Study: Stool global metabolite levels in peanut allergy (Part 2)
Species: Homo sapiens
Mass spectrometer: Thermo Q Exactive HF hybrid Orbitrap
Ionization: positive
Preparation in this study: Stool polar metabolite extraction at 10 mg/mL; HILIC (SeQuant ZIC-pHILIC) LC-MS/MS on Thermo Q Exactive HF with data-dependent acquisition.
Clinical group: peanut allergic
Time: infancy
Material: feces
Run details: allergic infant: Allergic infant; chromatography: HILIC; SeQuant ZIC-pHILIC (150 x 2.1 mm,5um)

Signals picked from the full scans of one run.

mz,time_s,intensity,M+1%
187.144,299,1.6e5,-
237.134,301,6.3e5,-
116.071,301,5.8e5,-
236.096,301,5.5e5,-
228.135,301,4.8e5,-
110.071,301,3.1e5,-
114.055,301,2.8e5,-
84.045,301,2.7e5,-
292.228,301,2.6e5,-
343.188,301,2.5e5,-
457.265,301,2.5e5,-
943.412,301,1.5e5,-
142.086,301,1.5e5,-
126.055,303,6.7e5,-
423.222,303,4.7e5,-
237.135,303,4.5e5,-
261.091,303,4.3e5,-
146.081,303,4.3e5,-
236.095,303,4.2e5,-
440.249,303,3.9e5,-
186.076,303,3.9e5,-
143.082,303,3.5e5,-
125.071,303,3.2e5,-
377.190,303,3.0e5,-
360.193,303,3.0e5,-
475.222,303,2.4e5,-
480.255,303,2.2e5,-
589.306,303,2.1e5,-
327.210,303,1.9e5,-
157.097,303,1.6e5,-
274.139,304,5.3e5,-
442.318,304,5.2e5,-
255.071,304,5.1e5,-
104.071,304,4.7e5,-
573.310,304,3.9e5,43
443.250,304,3.6e5,-
454.233,304,2.6e5,-
131.118,304,2.5e5,-
324.147,304,2.2e5,-
98.061,304,2.1e5,-
302.148,304,2.0e5,-
354.286,304,1.6e5,-
969.438,304,1.6e5,-
231.125,304,1.5e5,-
342.182,304,1.5e5,-
483.295,306,3.3e5,-
302.151,306,3.0e5,-
72.081,306,1.6e5,-
427.216,306,1.5e5,-
144.066,306,1.4e5,-
524.251,306,1.4e5,-
280.274,306,1.3e5,-
560.281,306,1.3e5,-
534.295,308,7.8e5,-
256.142,308,6.5e5,-
102.092,308,5.3e5,-
115.051,308,4.4e5,-
483.290,308,3.8e5,39
257.150,308,3.7e5,-
388.185,308,3.1e5,-
227.082,308,3.0e5,-
229.055,308,2.5e5,-
144.982,308,2.4e5,-
138.055,308,2.3e5,-
509.281,308,2.3e5,-
239.116,308,2.1e5,-
105.037,308,2.1e5,-
204.123,308,1.9e5,-
273.144,308,1.7e5,-
427.255,308,1.3e5,-
258.145,308,1.2e5,-
237.125,310,7.3e5,-
135.102,310,6.4e5,-
152.128,310,6.2e5,-
469.275,310,6.2e5,29
214.119,310,6.2e5,-
128.071,310,5.0e5,-
635.337,310,2.9e5,-
443.253,310,2.6e5,-
292.226,310,2.6e5,-
304.188,310,2.4e5,-
139.051,310,2.4e5,-
243.134,310,2.3e5,-
383.191,310,2.1e5,-
251.100,310,1.6e5,-
506.277,310,1.6e5,-
278.129,310,1.4e5,-
281.150,310,1.4e5,-
268.165,310,1.4e5,-
168.077,310,1.2e5,-
457.231,311,5.8e5,-
469.280,311,5.8e5,32
252.109,311,3.3e5,-
279.144,311,2.0e5,-
483.259,311,1.9e5,-
324.144,311,1.8e5,-
246.133,311,1.5e5,-
226.059,311,1.3e5,-
194.118,311,1.3e5,-
183.113,313,5.3e5,-
